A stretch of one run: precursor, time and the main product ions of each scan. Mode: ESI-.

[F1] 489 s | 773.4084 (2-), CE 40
110.1605 444
110.2655 370
119.9114 396
129.2443 388
134.0623 512
160.4658 450
169.8206 398
192.6484 503
410.4714 448
471.4793 421
471.5540 428
556.5574 394
720.8813 999
751.8903 650
833.2907 448

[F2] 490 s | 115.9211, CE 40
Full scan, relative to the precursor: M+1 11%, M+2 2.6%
99.9262 413
100.9262 12
115.9211 999

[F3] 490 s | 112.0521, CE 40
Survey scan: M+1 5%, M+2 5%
54.8809 30
56.4741 24
80.9910 22
86.0731 27
87.4731 24
100.8265 24
112.0520 999

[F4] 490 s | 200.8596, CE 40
59.0141 254
99.9262 999
100.9262 40
200.8598 679

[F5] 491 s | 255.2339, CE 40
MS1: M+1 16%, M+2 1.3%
100.8807 5
255.2338 999

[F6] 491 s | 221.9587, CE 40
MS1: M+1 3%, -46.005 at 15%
52.9206 151
59.0142 999
177.9684 502

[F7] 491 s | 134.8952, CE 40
99.9264 58
134.8952 999

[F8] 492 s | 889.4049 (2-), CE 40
180.1046 115
181.0983 179
220.1102 194
233.4693 123
237.1362 160
302.3006 165
307.8911 133
402.2137 269
413.2432 135
493.3840 130
546.7886 131
871.3907 195
871.8967 380
880.4023 827
880.9030 746
889.4067 999
1119.7115 135

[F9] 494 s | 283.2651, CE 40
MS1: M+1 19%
70.8154 12
283.2650 999

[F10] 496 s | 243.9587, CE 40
141.9286 260
142.9255 999
217.9158 168
243.9575 447

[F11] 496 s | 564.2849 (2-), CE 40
78.6013 581
128.0354 824
241.1210 724
255.1122 999
647.4338 682

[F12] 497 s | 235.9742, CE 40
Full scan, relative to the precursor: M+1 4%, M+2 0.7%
59.0140 999
191.9847 79
208.9511 29
235.9745 45

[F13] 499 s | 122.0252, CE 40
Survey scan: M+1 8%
66.0352 473
94.0302 926
122.0251 999

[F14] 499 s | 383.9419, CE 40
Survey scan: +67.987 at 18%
59.0139 999
102.7830 213
235.9739 582

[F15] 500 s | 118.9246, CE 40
59.0178 11
74.1052 11
99.9263 25
101.9243 84
101.9304 13
118.9247 999

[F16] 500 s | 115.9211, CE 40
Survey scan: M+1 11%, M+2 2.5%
99.9261 420
100.9263 13
115.9210 999

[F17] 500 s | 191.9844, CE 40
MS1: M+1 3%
56.8180 21
59.0141 999
75.5629 20
101.1478 20
107.9267 55
159.2843 21

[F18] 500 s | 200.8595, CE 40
59.0140 195
99.9262 999
100.9262 34
200.8598 704

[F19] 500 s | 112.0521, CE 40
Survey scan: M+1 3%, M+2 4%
55.8326 28
56.2643 28
65.0142 23
67.9319 25
112.0519 999

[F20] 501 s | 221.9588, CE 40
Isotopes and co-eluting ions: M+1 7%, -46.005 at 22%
59.0140 999
104.0888 208
136.8642 187
177.9677 520

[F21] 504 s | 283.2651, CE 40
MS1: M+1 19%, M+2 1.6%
70.8155 12
283.2651 999

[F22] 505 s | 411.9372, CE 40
59.0141 999
109.0684 429
235.9741 759
302.2824 499
303.3334 419

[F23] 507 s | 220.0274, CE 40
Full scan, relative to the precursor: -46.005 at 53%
71.2556 88
89.0025 105
101.4075 79
166.9379 88
220.0276 999

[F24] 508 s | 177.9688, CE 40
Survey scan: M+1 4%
59.0141 999
90.9240 50
91.9221 23
91.9315 31
151.9544 23
165.9227 23
177.9684 30

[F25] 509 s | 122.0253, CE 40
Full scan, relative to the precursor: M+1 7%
66.0351 563
94.0301 973
102.9022 91
122.0252 999

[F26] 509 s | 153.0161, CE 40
53.6674 81
73.7574 85
79.1994 77
129.9157 117
133.0096 999
153.0171 131

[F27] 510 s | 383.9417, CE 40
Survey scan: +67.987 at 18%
59.0141 999
102.0884 163
183.9586 161
207.9799 254
235.9748 463

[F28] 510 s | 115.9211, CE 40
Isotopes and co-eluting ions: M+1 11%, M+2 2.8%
99.9261 416
100.9264 11
115.9210 999

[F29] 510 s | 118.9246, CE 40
99.9264 22
101.9244 76
101.9307 16
118.9247 999

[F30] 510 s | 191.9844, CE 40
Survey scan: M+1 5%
59.0140 999
107.9266 57
149.1385 21

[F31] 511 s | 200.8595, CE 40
59.0141 172
99.9261 999
100.9264 33
200.8597 663

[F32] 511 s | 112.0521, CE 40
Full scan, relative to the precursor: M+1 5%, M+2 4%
81.7751 26
109.1708 22
109.3527 22
112.0520 999

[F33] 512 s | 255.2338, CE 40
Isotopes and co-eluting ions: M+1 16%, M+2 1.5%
255.1585 9
255.1670 7
255.2338 999
255.2970 6
255.3204 6

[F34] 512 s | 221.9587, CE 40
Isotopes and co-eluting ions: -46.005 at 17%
59.0140 999
62.0221 186
177.9684 354

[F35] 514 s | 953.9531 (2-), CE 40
176.2366 528
352.5413 479
944.4344 999
944.9254 637
953.9519 943

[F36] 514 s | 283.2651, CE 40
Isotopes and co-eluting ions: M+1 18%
70.8156 12
283.2652 999

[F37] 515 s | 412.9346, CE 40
59.0141 999
188.0098 382
192.0436 352
199.7946 405
235.9725 400
302.2970 772
325.7324 407
392.9030 404
408.1941 414

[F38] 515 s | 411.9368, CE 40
59.0140 999
71.9792 363
148.1405 320
235.9740 650
270.8357 402
316.7666 379
388.2183 428

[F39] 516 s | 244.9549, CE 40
57.7120 77
58.2114 80
76.4360 97
95.3713 91
97.0161 81
116.5470 85
142.9254 999
205.4884 89
244.9552 572

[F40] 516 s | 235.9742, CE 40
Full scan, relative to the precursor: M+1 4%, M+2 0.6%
59.0140 999
191.9846 83
208.9510 26
235.9742 49

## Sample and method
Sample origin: Mus musculus
Instrument: Thermo Q Exactive HF hybrid Orbitrap
Material: anterior cingulate cortex
Genotype: Shank3b knockout
Sample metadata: sample source: Anterior Cingulate Cortex; chromatography: Reversed phase; Thermo Hypersil GOLD aQ (100 x 2.1mm,1.9um); treatment: KO
Title: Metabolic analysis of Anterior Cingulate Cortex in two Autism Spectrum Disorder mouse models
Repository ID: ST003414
